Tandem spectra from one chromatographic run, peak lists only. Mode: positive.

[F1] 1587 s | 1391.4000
{"moz": [648.7443, 938.0250, 960.7975, 1081.0304, 1085.2654, 1134.7760, 1242.7770, 1249.1788, 1295.3998, 1296.0353, 1303.0432, 1306.4347, 1326.3232, 1328.8600, 1332.5637, 1344.2096, 1350.5781, 1356.7039, 1372.2726, 1373.1969, 1374.3605, 1391.3976],
 "rel_int": [10, 8, 10, 8, 8, 6, 6, 8, 5, 11, 7, 6, 12, 7, 7, 15, 7, 11, 9, 5, 8, 100]}

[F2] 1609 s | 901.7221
{"moz": [572.5012, 598.4938, 599.5233, 619.5777, 621.5074, 622.4658, 623.4761, 643.4667, 644.4946, 645.4905, 883.7639],
 "rel_int": [1, 2, 8, 4, 100, 7, 4, 1, 3, 1, 2]}

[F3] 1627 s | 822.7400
{"moz": [521.4924, 522.4760, 523.4686, 524.4895, 525.4949, 547.4908, 548.4968, 549.4797, 550.4999, 551.5069, 552.5541, 575.5640, 576.5208, 577.5190, 578.5259, 579.5443, 603.5571, 604.5604, 605.5305, 787.7737, 805.1316, 805.7576],
 "rel_int": [37, 96, 100, 7, 8, 16, 60, 89, 82, 94, 1, 9, 33, 52, 18, 22, 3, 12, 17, 2, 6, 52]}

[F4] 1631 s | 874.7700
{"moz": [339.3174, 340.2811, 573.4842, 574.5051, 575.4749, 576.4882, 577.4793, 578.5058, 600.5246, 601.5382, 602.5151, 603.4901, 604.4327, 605.5524, 619.5007, 759.6839, 838.8224, 839.7059, 856.7513, 857.7085],
 "rel_int": [1, 1, 17, 54, 67, 46, 44, 1, 2, 19, 52, 58, 2, 2, 1, 1, 2, 12, 11, 100]}

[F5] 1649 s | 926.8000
{"moz": [313.2678, 575.5166, 576.5641, 577.5669, 578.5600, 579.5588, 601.5730, 602.5391, 603.5650, 604.5813, 605.5535, 625.5378, 626.5970, 627.5676, 628.5867, 629.5649, 651.5771, 652.5640, 653.5779, 891.8990, 908.8231, 909.8347],
 "rel_int": [2, 7, 13, 13, 10, 7, 3, 6, 7, 9, 7, 5, 13, 16, 8, 8, 5, 18, 18, 6, 28, 100]}

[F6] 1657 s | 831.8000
{"moz": [501.4948, 523.4628, 524.4537, 525.4579, 549.4844, 570.5671, 571.5613, 572.5408, 575.4645, 577.4903, 603.5163, 813.6732, 814.7593],
 "rel_int": [2, 13, 37, 34, 15, 23, 85, 100, 24, 10, 6, 5, 10]}

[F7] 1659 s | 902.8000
{"moz": [339.3958, 601.5591, 602.5497, 603.5217, 604.5327, 605.5257, 647.5610, 867.7885, 884.9141, 885.7952],
 "rel_int": [2, 30, 84, 100, 38, 34, 1, 9, 8, 80]}

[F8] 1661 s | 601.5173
{"moz": [135.0684, 149.0949, 161.1193, 163.0779, 175.0701, 177.1161, 189.1300, 245.1667, 247.2121, 263.1854, 265.1994, 301.1976, 319.2238, 321.2039, 335.2363, 337.2419, 339.2525, 509.4287, 527.4418, 545.4725, 583.4940, 601.5233],
 "rel_int": [12, 14, 9, 14, 11, 8, 7, 26, 15, 54, 67, 9, 100, 17, 8, 20, 50, 17, 56, 61, 13, 94]}

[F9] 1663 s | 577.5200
{"moz": [135.0885, 137.0794, 149.1200, 151.1229, 163.1192, 165.1172, 221.1989, 239.1994, 240.2748, 245.1868, 246.2218, 247.2252, 263.2177, 264.2195, 265.2401, 313.2651, 314.2762, 319.2368, 320.2706, 321.2551, 502.4997, 503.5784],
 "rel_int": [13, 10, 9, 8, 8, 7, 6, 51, 7, 7, 6, 23, 17, 19, 100, 29, 9, 21, 27, 20, 9, 14]}

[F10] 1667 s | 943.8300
{"moz": [576.1750, 577.5563, 604.5353, 613.0630, 613.8607, 614.7075, 639.6541, 640.7239, 644.6810, 647.5588, 648.6279, 659.5930, 661.6243, 662.7019, 673.5251, 674.5494, 687.7094, 884.1760, 925.4117, 926.0667, 927.1744, 943.8372],
 "rel_int": [4, 5, 4, 3, 6, 4, 4, 4, 3, 3, 4, 4, 12, 6, 5, 3, 8, 5, 6, 7, 4, 100]}

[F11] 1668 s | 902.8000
{"moz": [339.3571, 576.5803, 577.5487, 578.5374, 579.5469, 599.5657, 600.5693, 601.5851, 602.5566, 603.5488, 604.5740, 605.5792, 606.6122, 607.5866, 627.6254, 628.5535, 629.5668, 631.5699, 866.8455, 867.8563, 884.9312, 885.8340],
 "rel_int": [1, 2, 5, 7, 5, 4, 10, 27, 45, 61, 30, 29, 3, 3, 2, 7, 8, 1, 1, 12, 14, 100]}

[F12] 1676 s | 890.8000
{"moz": [575.4946, 576.4749, 577.5410, 579.6012, 588.5828, 589.5632, 590.5862, 591.5577, 592.5695, 593.5643, 601.5556, 602.5477, 603.5555, 604.5837, 605.5838, 615.5588, 616.5590, 617.5802, 619.6581, 855.8350, 873.0120, 873.8086],
 "rel_int": [8, 9, 9, 4, 5, 29, 78, 90, 56, 58, 17, 64, 78, 22, 23, 5, 15, 19, 4, 14, 11, 100]}

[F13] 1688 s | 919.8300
{"moz": [256.1790, 313.3463, 438.5100, 558.2271, 565.6450, 569.3452, 603.5297, 618.6799, 623.4303, 624.8243, 625.6479, 634.7722, 635.4720, 637.7383, 649.2191, 657.5574, 658.6003, 662.5628, 664.7686, 761.6870, 901.6907, 902.7716],
 "rel_int": [14, 27, 51, 34, 14, 21, 100, 31, 44, 18, 13, 13, 45, 75, 55, 30, 15, 26, 16, 39, 29, 19]}

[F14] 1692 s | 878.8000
{"moz": [575.5276, 576.4926, 577.5249, 578.5087, 579.4825, 580.4877, 581.4960, 603.5308, 604.5639, 605.5262, 606.4659, 607.5073, 843.8701, 861.6940],
 "rel_int": [3, 11, 41, 94, 100, 13, 13, 16, 58, 70, 1, 1, 1, 26]}

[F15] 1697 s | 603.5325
{"moz": [135.0530, 149.1107, 151.1547, 163.1306, 165.1106, 175.1721, 177.1147, 245.1723, 247.2121, 263.1974, 265.2067, 267.2878, 313.2904, 319.2242, 320.2320, 321.2643, 339.2610, 341.2959, 511.5001, 529.4802, 546.5831, 547.4625],
 "rel_int": [13, 10, 5, 8, 5, 5, 5, 7, 27, 20, 100, 8, 5, 33, 4, 20, 73, 22, 6, 23, 4, 5]}

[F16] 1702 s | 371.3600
{"moz": [136.0606, 147.1006, 148.1167, 149.1000, 150.0741, 161.0915, 162.1295, 176.0930, 190.1508, 204.1648, 216.1548, 230.2438, 234.2138, 243.1760, 244.1883, 245.1729, 258.1981, 259.2224, 260.2064, 261.2291, 274.2200, 288.2489],
 "rel_int": [29, 32, 32, 30, 29, 36, 37, 31, 37, 46, 44, 32, 39, 46, 100, 37, 62, 46, 66, 36, 49, 52]}

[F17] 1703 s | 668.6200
{"moz": [244.2763, 369.3779, 370.3536, 371.3323, 651.6470],
 "rel_int": [1, 41, 100, 57, 9]}

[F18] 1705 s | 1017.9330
{"moz": [233.2697, 243.2651, 257.2857, 259.2506, 273.3160, 287.2756, 367.3432, 369.3580, 493.5195, 523.5919, 565.6268, 635.6546, 647.6671, 649.6668, 661.6323, 687.6967, 701.7624, 715.8425, 729.8431, 737.8560, 741.8517],
 "rel_int": [2, 2, 1, 2, 1, 2, 2, 100, 8, 1, 7, 2, 23, 46, 3, 2, 1, 1, 4, 4, 2]}

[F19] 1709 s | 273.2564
{"moz": [81.0296, 107.1062, 109.1454, 119.0585, 121.1152, 123.0285, 133.0518, 135.0738, 137.1129, 147.0762, 149.0677, 161.1230, 163.0912, 165.1299, 175.1214, 177.1525, 189.1376, 191.1614, 203.2361, 217.1503, 231.2067, 245.1862],
 "rel_int": [12, 17, 19, 15, 20, 12, 26, 23, 12, 70, 24, 63, 29, 13, 37, 42, 55, 33, 49, 100, 20, 17]}

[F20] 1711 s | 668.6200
{"moz": [205.1163, 245.2536, 369.3992, 370.3002, 371.3151, 651.5933],
 "rel_int": [1, 2, 30, 100, 53, 6]}

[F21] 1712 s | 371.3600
{"moz": [135.0650, 136.1012, 148.0771, 149.0690, 161.1017, 162.1349, 204.1528, 205.1711, 216.2610, 230.2148, 234.1986, 235.2484, 244.2082, 245.2214, 258.2148, 259.2234, 260.2194, 261.2263, 274.2477, 275.2268, 288.2591, 289.2518],
 "rel_int": [36, 44, 39, 35, 36, 61, 53, 32, 40, 35, 53, 36, 100, 67, 49, 57, 53, 52, 35, 33, 46, 59]}

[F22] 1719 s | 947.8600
{"moz": [579.5468, 580.5208, 602.6025, 604.5342, 605.6722, 623.4966, 647.4045, 649.0075, 649.8473, 662.8697, 664.5580, 665.6717, 666.7957, 667.6512, 669.6840, 690.8599, 692.5595, 787.8368, 887.7488, 889.9548, 930.9749, 947.8738],
 "rel_int": [6, 5, 7, 7, 11, 14, 6, 7, 9, 8, 10, 15, 9, 10, 5, 7, 5, 5, 5, 5, 4, 100]}

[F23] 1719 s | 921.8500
{"moz": [345.3559, 565.4801, 597.5311, 602.6229, 603.6026, 605.5961, 617.4966, 619.7332, 621.7104, 623.7593, 625.4868, 626.6829, 637.5587, 639.5441, 640.5249, 641.6630, 647.5797, 648.8017, 665.5009, 847.8601, 903.8341, 921.8389],
 "rel_int": [5, 4, 7, 3, 3, 3, 3, 3, 9, 4, 6, 7, 14, 22, 6, 3, 3, 3, 8, 3, 10, 100]}

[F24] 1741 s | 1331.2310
{"moz": [643.7231, 674.2426, 674.9487, 675.6185, 679.8599, 680.8132, 681.9368, 938.2463, 986.2056, 1066.2949, 1075.0571, 1104.1174, 1109.4135, 1164.1118, 1189.1381, 1280.3163, 1281.0825, 1284.9199, 1302.8142, 1314.1329, 1315.0555],
 "rel_int": [18, 100, 47, 13, 19, 50, 43, 9, 7, 11, 22, 12, 10, 16, 25, 6, 34, 15, 14, 36, 15]}

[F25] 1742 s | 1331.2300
{"moz": [673.7403, 680.7342, 900.3320, 1231.3250, 1271.1832, 1273.3048, 1277.9111, 1280.2250, 1283.1169, 1285.1438, 1313.2305, 1314.4807],
 "rel_int": [23, 20, 68, 47, 100, 14, 30, 36, 38, 17, 41, 62]}

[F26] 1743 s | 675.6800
{"moz": [305.2080, 306.2643, 307.2539, 369.3608, 370.3720, 371.4408, 658.5999],
 "rel_int": [84, 100, 44, 21, 8, 4, 2]}

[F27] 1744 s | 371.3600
{"moz": [136.0821, 148.0985, 149.0950, 161.1154, 162.1388, 176.1133, 190.1239, 203.1952, 204.1662, 216.1727, 230.1924, 234.2203, 243.1992, 244.2168, 245.2014, 258.2539, 259.2455, 260.2548, 261.2466, 274.2432, 288.2848, 289.3341],
 "rel_int": [32, 29, 28, 32, 45, 33, 40, 28, 44, 32, 31, 43, 36, 100, 41, 48, 51, 53, 34, 47, 45, 33]}

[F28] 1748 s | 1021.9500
{"moz": [369.2767, 370.3043, 371.3347, 650.7410, 651.6086, 652.6243, 653.6846, 664.6849, 690.1559, 691.0019, 691.7134, 699.6890, 704.6540, 719.6534, 725.7114, 732.7361, 733.7141, 737.8885, 738.8063, 739.7673, 744.8023, 745.7743],
 "rel_int": [86, 100, 29, 23, 31, 45, 41, 12, 9, 9, 12, 10, 10, 8, 11, 25, 17, 9, 28, 47, 9, 8]}

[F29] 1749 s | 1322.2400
{"moz": [687.3105, 737.9792, 787.7227, 825.9490, 1024.2037, 1057.3123, 1085.9918, 1135.8744, 1220.5300, 1235.0480, 1262.4012, 1265.5641, 1267.1317, 1276.4648, 1283.8074, 1304.2251, 1304.9530],
 "rel_int": [20, 20, 9, 11, 23, 9, 59, 19, 24, 51, 27, 10, 12, 100, 46, 19, 63]}

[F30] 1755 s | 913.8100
{"moz": [599.5884, 600.5538, 601.5441, 602.5745, 605.5723, 606.6057, 607.5970, 608.6240, 627.6660, 628.5898, 629.5601, 630.5635, 631.5350, 655.5965, 656.6046, 657.6141],
 "rel_int": [5, 10, 3, 2, 5, 10, 4, 5, 43, 100, 37, 44, 8, 5, 14, 3]}

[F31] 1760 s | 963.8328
{"moz": [595.4351, 597.4921, 601.4885, 602.5485, 623.4785, 624.4635, 625.4727, 651.4114, 659.5715, 660.6823, 661.6074, 662.6405, 679.5631, 681.5513, 682.5585, 683.5685, 684.5610, 707.5661, 709.5987, 945.8019, 946.7727, 963.8235],
 "rel_int": [1, 1, 2, 1, 26, 6, 1, 1, 2, 1, 2, 1, 1, 22, 6, 21, 5, 1, 1, 3, 2, 100]}

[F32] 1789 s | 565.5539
{"moz": [281.3298, 309.3813, 325.3582, 361.3924, 425.2128, 465.3066, 477.7596, 478.4231, 479.1804, 480.0962, 481.1599, 483.0916, 484.1412, 497.1080, 505.2844, 506.2778, 507.3611, 508.2567, 522.3228, 529.5028, 547.6636, 548.5718],
 "rel_int": [14, 32, 12, 10, 18, 10, 10, 16, 23, 24, 28, 68, 12, 23, 44, 24, 54, 9, 12, 20, 100, 84]}

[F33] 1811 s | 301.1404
{"moz": [97.0174, 125.0355, 129.0726, 139.0282, 155.1615, 156.2036, 164.0930, 165.1760, 187.1299, 191.1347, 197.0223, 213.2508, 219.0665, 229.2154, 241.1027, 245.1304, 255.2959, 256.0508, 265.0867, 283.1488, 284.1055],
 "rel_int": [9, 13, 11, 19, 32, 12, 5, 15, 12, 7, 20, 25, 44, 14, 44, 100, 17, 14, 25, 72, 8]}

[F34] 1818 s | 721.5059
{"moz": [351.2875, 352.2574, 353.2971, 397.2697, 577.1940, 595.3123, 597.5180, 631.3410, 636.0377, 637.0458, 639.1689, 640.0676, 653.0187, 661.2990, 662.2504, 663.0787, 663.6809, 669.7818, 691.6508, 702.7850, 703.6661, 704.5596],
 "rel_int": [28, 21, 24, 43, 26, 20, 100, 17, 74, 35, 98, 38, 39, 71, 37, 31, 20, 22, 21, 23, 50, 26]}

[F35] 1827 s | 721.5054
{"moz": [351.2162, 353.3284, 397.2177, 557.4489, 571.3815, 582.0488, 595.6284, 597.4326, 636.3458, 637.0979, 639.3611, 640.1719, 647.3564, 653.3210, 654.1432, 661.4575, 663.0836, 663.8784, 677.3268, 702.5331, 703.7957, 704.6880],
 "rel_int": [31, 26, 34, 32, 21, 22, 21, 76, 55, 21, 100, 21, 24, 40, 28, 97, 60, 35, 20, 38, 96, 24]}

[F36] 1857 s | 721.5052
{"moz": [351.3338, 353.2308, 397.4631, 415.3607, 535.2814, 571.5780, 593.4031, 595.3396, 597.5549, 598.5164, 635.1945, 636.2359, 637.1223, 639.0789, 640.1241, 653.2635, 654.0953, 661.2268, 662.1927, 663.4212, 702.8698, 703.7363],
 "rel_int": [26, 23, 23, 17, 20, 17, 19, 30, 59, 21, 31, 91, 44, 100, 25, 57, 49, 75, 21, 67, 25, 41]}

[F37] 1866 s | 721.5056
{"moz": [353.1807, 454.4392, 580.9627, 595.4763, 597.6760, 615.6385, 617.2188, 623.5473, 636.1713, 637.0840, 639.3926, 640.1413, 653.4561, 654.2196, 660.8408, 661.6211, 662.7177, 663.6256, 676.7933, 702.6399, 703.5852, 704.4233],
 "rel_int": [38, 15, 20, 26, 41, 37, 20, 15, 92, 24, 51, 21, 43, 15, 18, 57, 34, 75, 17, 36, 100, 28]}

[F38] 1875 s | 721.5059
{"moz": [353.3758, 397.4238, 581.3588, 582.2604, 595.3515, 597.5424, 623.4415, 633.6008, 634.5908, 636.2986, 637.0482, 639.0701, 640.1650, 653.0526, 658.8449, 661.4582, 662.3481, 663.4443, 677.4589, 702.7415, 703.6048, 704.5751],
 "rel_int": [18, 21, 19, 20, 22, 78, 18, 20, 18, 53, 50, 73, 39, 32, 23, 100, 26, 24, 19, 39, 34, 24]}

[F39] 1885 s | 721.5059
{"moz": [353.2921, 397.3826, 521.0450, 557.0515, 572.1751, 595.2672, 597.5610, 615.5242, 623.4333, 624.1418, 636.3546, 637.2776, 639.2465, 639.8680, 661.3112, 662.5406, 663.5183, 664.4124, 685.6177, 702.8555, 703.7217, 704.6235],
 "rel_int": [14, 19, 11, 16, 13, 18, 34, 11, 13, 15, 100, 25, 32, 39, 39, 17, 43, 13, 11, 20, 55, 18]}

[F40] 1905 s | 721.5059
{"moz": [351.1521, 353.3168, 373.0146, 397.2599, 571.1269, 579.2084, 585.8486, 597.4435, 617.0845, 623.7154, 636.2255, 637.0434, 639.0751, 640.0513, 653.1328, 661.1443, 662.0601, 663.3211, 676.9745, 702.6921, 703.5507, 704.3799],
 "rel_int": [28, 26, 23, 66, 47, 25, 27, 87, 32, 38, 89, 62, 94, 22, 43, 88, 25, 75, 23, 29, 100, 38]}

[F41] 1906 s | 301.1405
{"moz": [120.9540, 133.0788, 135.0364, 137.0193, 142.0027, 147.0390, 169.1114, 219.1079, 227.0798, 239.0907, 240.2572, 241.1095, 244.2049, 245.1687, 255.1460, 283.1306, 284.0732],
 "rel_int": [40, 8, 21, 26, 18, 17, 12, 80, 61, 27, 94, 100, 36, 76, 21, 59, 42]}

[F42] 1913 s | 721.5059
{"moz": [397.3017, 557.2430, 569.8051, 570.9390, 571.9757, 575.6329, 595.3331, 597.4378, 605.8796, 616.9039, 636.1680, 637.0634, 639.0168, 640.2066, 653.2161, 661.0808, 661.8287, 663.1566, 663.7727, 664.4362, 703.8969, 704.5538],
 "rel_int": [22, 28, 27, 22, 22, 22, 22, 75, 23, 23, 49, 42, 60, 48, 26, 32, 50, 75, 51, 27, 100, 33]}

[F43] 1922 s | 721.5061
{"moz": [351.1500, 397.2170, 557.2130, 571.0294, 580.9021, 597.4650, 633.5874, 635.0816, 636.2086, 637.0868, 639.1547, 640.0486, 653.0718, 653.9777, 661.3458, 662.2786, 663.2114, 675.3096, 677.1966, 702.7939, 703.7252, 704.6736],
 "rel_int": [21, 20, 23, 22, 21, 96, 21, 34, 36, 25, 100, 21, 34, 24, 90, 41, 41, 20, 24, 43, 65, 26]}

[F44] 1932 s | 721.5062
{"moz": [352.2484, 397.3890, 439.5046, 571.1124, 595.1968, 597.5914, 609.3724, 634.7643, 636.3239, 637.1967, 639.3212, 640.2735, 653.1624, 654.0991, 661.5179, 662.7547, 663.4561, 664.3561, 689.3859, 702.6853, 703.6164, 704.5566],
 "rel_int": [20, 43, 21, 23, 20, 86, 26, 19, 51, 37, 100, 37, 23, 38, 79, 25, 43, 33, 21, 32, 89, 34]}

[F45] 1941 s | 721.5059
{"moz": [397.3128, 475.2978, 579.2043, 594.8605, 595.4821, 597.5033, 609.0034, 617.5873, 635.2159, 636.3602, 637.1056, 639.3861, 653.4520, 654.1871, 661.5239, 662.6325, 663.4968, 664.3871, 677.4289, 694.5587, 703.6255, 721.5040],
 "rel_int": [9, 6, 5, 6, 5, 20, 7, 6, 6, 19, 7, 26, 5, 6, 15, 7, 18, 14, 6, 6, 20, 100]}

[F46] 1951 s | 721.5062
{"moz": [397.2677, 555.0439, 557.1758, 594.7536, 597.5414, 634.1720, 635.2088, 636.2158, 637.1655, 639.2323, 640.0057, 646.7292, 653.2486, 654.0199, 661.2306, 663.4485, 664.4864, 677.9641, 702.5978, 703.6141, 704.4169, 712.3239],
 "rel_int": [39, 35, 43, 38, 61, 25, 32, 77, 39, 75, 47, 26, 53, 24, 100, 100, 27, 36, 55, 89, 27, 27]}

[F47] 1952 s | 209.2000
{"moz": [131.1159, 139.1712, 149.0219, 167.0337, 167.8876, 189.7860, 191.1326, 192.0241, 192.7737],
 "rel_int": [1, 12, 100, 55, 3, 3, 81, 2, 1]}

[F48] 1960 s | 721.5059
{"moz": [397.3523, 443.3745, 493.2971, 507.2487, 554.2831, 571.2654, 597.7655, 598.6776, 623.4432, 635.2012, 636.3119, 638.4655, 639.1626, 640.0030, 653.1089, 654.0996, 661.2555, 662.2187, 663.6106, 664.6387, 703.6907, 704.7802],
 "rel_int": [25, 22, 22, 28, 20, 55, 34, 19, 24, 37, 87, 27, 68, 28, 57, 36, 100, 36, 66, 21, 41, 34]}

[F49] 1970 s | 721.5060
{"moz": [397.3248, 493.1786, 595.3869, 597.6180, 615.0914, 623.0765, 633.7576, 634.8028, 636.2791, 637.0992, 639.3240, 640.0962, 647.5233, 660.7960, 661.6682, 662.4087, 663.5529, 677.3973, 681.4458, 702.5419, 703.7083, 704.5891],
 "rel_int": [26, 30, 40, 100, 36, 31, 34, 38, 99, 42, 86, 62, 32, 31, 29, 42, 45, 97, 28, 56, 87, 42]}

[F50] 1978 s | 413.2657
{"moz": [171.0152, 189.0333, 267.1536, 269.2475, 283.1713, 301.1282, 302.0790, 313.2313, 325.2522, 326.2165, 329.2259, 330.3039, 331.0670, 339.1760, 344.9558, 353.2810, 355.1736, 371.3216, 394.3751, 395.3319, 396.4291, 413.2602],
 "rel_int": [5, 3, 2, 2, 3, 100, 8, 2, 3, 2, 2, 3, 8, 4, 2, 5, 6, 2, 3, 9, 2, 82]}

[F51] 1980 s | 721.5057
{"moz": [351.2271, 397.3519, 415.2342, 595.2494, 597.6062, 603.1908, 623.7678, 635.8799, 636.5385, 637.3074, 638.3600, 639.2280, 640.0158, 653.6138, 660.9781, 661.6416, 662.3710, 663.6429, 675.5316, 676.3457, 703.5054, 704.4967],
 "rel_int": [31, 87, 35, 96, 38, 24, 27, 30, 55, 63, 40, 100, 37, 75, 30, 31, 42, 75, 26, 27, 57, 29]}

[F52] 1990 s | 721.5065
{"moz": [283.2607, 397.3242, 567.6243, 580.4260, 595.4255, 597.5479, 615.1490, 635.2883, 636.4006, 639.1420, 640.0662, 654.1130, 660.9518, 661.8651, 663.5630, 675.5393, 676.8845, 677.6637, 685.7983, 688.7816, 703.4061, 704.5942],
 "rel_int": [17, 26, 12, 16, 13, 48, 25, 16, 82, 61, 43, 30, 20, 56, 62, 18, 14, 13, 22, 14, 100, 26]}

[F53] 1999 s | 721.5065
{"moz": [293.8471, 397.4092, 436.1456, 482.1716, 533.5576, 571.7593, 595.3162, 597.5117, 622.2276, 624.8647, 635.6441, 636.3184, 637.0984, 639.2493, 640.0301, 653.1898, 661.0676, 661.7481, 663.6586, 702.6584, 703.7194, 704.6788],
 "rel_int": [20, 26, 18, 15, 14, 14, 17, 48, 19, 15, 24, 88, 17, 100, 43, 19, 23, 54, 51, 30, 80, 22]}

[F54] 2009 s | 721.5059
{"moz": [371.2007, 397.2789, 443.2753, 571.1934, 581.2986, 597.5355, 633.8914, 635.1519, 636.1548, 637.1370, 639.0118, 639.9724, 654.0807, 661.3705, 662.4682, 663.4506, 664.2024, 675.5222, 677.3887, 678.3699, 703.2215, 704.0959],
 "rel_int": [26, 36, 20, 22, 23, 52, 20, 35, 94, 28, 71, 76, 45, 44, 38, 72, 23, 26, 33, 21, 100, 50]}

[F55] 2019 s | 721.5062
{"moz": [558.1144, 574.5615, 580.9452, 581.9639, 589.5266, 595.4651, 597.5447, 599.7526, 602.7812, 617.1271, 634.1750, 636.1567, 637.1620, 639.2070, 640.1251, 652.8493, 654.0920, 661.1396, 662.2689, 663.3712, 702.5789, 703.8785],
 "rel_int": [21, 45, 37, 25, 23, 51, 78, 23, 26, 23, 36, 87, 49, 93, 26, 38, 44, 100, 50, 89, 28, 79]}

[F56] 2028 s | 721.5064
{"moz": [397.3477, 436.8965, 465.3412, 479.4669, 493.0239, 547.4869, 571.1666, 597.5826, 617.0931, 636.3025, 637.2726, 639.1669, 640.0740, 653.3441, 661.4258, 662.7380, 663.7032, 677.5516, 685.4112, 702.7582, 703.8040, 704.6969],
 "rel_int": [30, 18, 16, 23, 17, 23, 18, 65, 21, 68, 19, 100, 24, 34, 71, 32, 33, 20, 17, 52, 77, 21]}

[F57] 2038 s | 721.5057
{"moz": [397.3400, 571.2750, 574.7410, 581.3935, 589.3733, 595.4631, 597.4999, 615.1014, 623.5559, 633.5067, 634.8375, 635.9761, 637.0286, 639.0884, 640.1891, 653.0718, 654.1229, 661.5972, 663.2925, 702.8701, 703.7022, 704.6898],
 "rel_int": [27, 32, 30, 19, 21, 25, 72, 21, 37, 19, 35, 93, 43, 60, 64, 25, 20, 48, 100, 66, 47, 32]}

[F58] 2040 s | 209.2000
{"moz": [123.0271, 139.1314, 149.0025, 149.9634, 153.1693, 166.9993, 182.2248, 190.9955, 192.1174],
 "rel_int": [1, 8, 100, 2, 5, 53, 8, 89, 1]}

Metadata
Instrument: LTQ Velos ETD
Run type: pooled QC
Method: LC-MS/MS lipidomics positive mode
Study: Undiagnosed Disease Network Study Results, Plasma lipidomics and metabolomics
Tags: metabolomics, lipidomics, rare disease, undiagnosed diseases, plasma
